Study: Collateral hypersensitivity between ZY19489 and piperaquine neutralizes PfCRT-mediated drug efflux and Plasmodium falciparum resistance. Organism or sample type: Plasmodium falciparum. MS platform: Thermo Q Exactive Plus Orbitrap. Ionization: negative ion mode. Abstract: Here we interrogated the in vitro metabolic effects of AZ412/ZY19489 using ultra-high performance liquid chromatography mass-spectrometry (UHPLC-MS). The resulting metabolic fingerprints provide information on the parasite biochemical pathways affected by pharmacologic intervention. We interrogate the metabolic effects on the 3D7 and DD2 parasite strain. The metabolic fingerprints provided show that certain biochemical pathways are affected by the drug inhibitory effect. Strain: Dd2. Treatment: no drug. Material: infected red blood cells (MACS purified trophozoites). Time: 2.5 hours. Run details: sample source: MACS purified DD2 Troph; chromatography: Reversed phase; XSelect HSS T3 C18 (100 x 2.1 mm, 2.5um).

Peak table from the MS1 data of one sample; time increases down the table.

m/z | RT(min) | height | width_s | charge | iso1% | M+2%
380.209 | 19.30 | 3.8e5 | 7 | 1 | 19 | -
391.274 | 19.30 | 2.3e5 | 6 | - | - | -
264.138 | 19.30 | 2.1e5 | 5 | - | - | -
323.198 | 19.30 | 1.1e5 | 41 | - | - | -
295.155 | 19.30 | 1.1e5 | 9 | - | - | -
541.459 | 19.30 | 1.0e5 | 3 | - | - | -
353.209 | 19.30 | 9.4e4 | 41 | - | - | -
347.211 | 19.30 | 9.2e4 | 9 | - | - | -
393.271 | 19.30 | 7.9e4 | 3 | - | - | -
296.223 | 19.30 | 7.7e4 | 16 | - | - | -
277.145 | 19.30 | 7.1e4 | 6 | - | - | -
493.365 | 19.30 | 6.8e4 | 5 | - | - | -
339.229 | 19.31 | 6.8e5 | 6 | 1 | 22 | -
330.185 | 19.31 | 2.5e5 | 5 | - | - | -
453.334 | 19.31 | 9.1e4 | 7 | - | - | -
332.183 | 19.31 | 8.9e4 | 8 | - | - | -
260.142 | 19.31 | 8.6e4 | 4 | - | - | -
266.135 | 19.31 | 7.9e4 | 3 | - | - | -
521.360 | 19.31 | 7.7e4 | 7 | - | - | -
291.208 | 19.31 | 7.5e4 | 21 | - | - | -
522.355 | 19.31 | 7.5e4 | 6 | - | - | -
353.281 | 19.32 | 4.4e5 | 8 | 1 | 26 | -
394.224 | 19.32 | 2.6e5 | 21 | 1 | 19 | -
359.211 | 19.32 | 1.5e5 | 10 | - | - | -
385.235 | 19.32 | 1.5e5 | 13 | - | - | -
302.190 | 19.32 | 1.1e5 | 6 | - | - | -
384.313 | 19.32 | 1.1e5 | 8 | - | - | -
471.344 | 19.32 | 8.6e4 | 6 | - | - | -
412.271 | 19.33 | 6.8e5 | 7 | 1 | 23 | -
399.251 | 19.33 | 3.4e5 | 8 | 1 | 21 | -
375.206 | 19.33 | 9.5e4 | 14 | - | - | -
337.222 | 19.33 | 6.8e4 | 16 | - | - | -
323.234 | 19.34 | 3.8e5 | 12 | 1 | 21 | -
341.217 | 19.34 | 3.8e5 | 16 | - | - | -
320.200 | 19.34 | 2.0e5 | 14 | - | - | -
525.391 | 19.34 | 1.4e5 | 5 | - | - | -
523.376 | 19.34 | 1.2e5 | 7 | - | - | -
269.140 | 19.34 | 1.2e5 | 6 | - | - | -
275.187 | 19.34 | 1.2e5 | 7 | - | - | -
509.396 | 19.34 | 1.2e5 | 7 | - | - | -
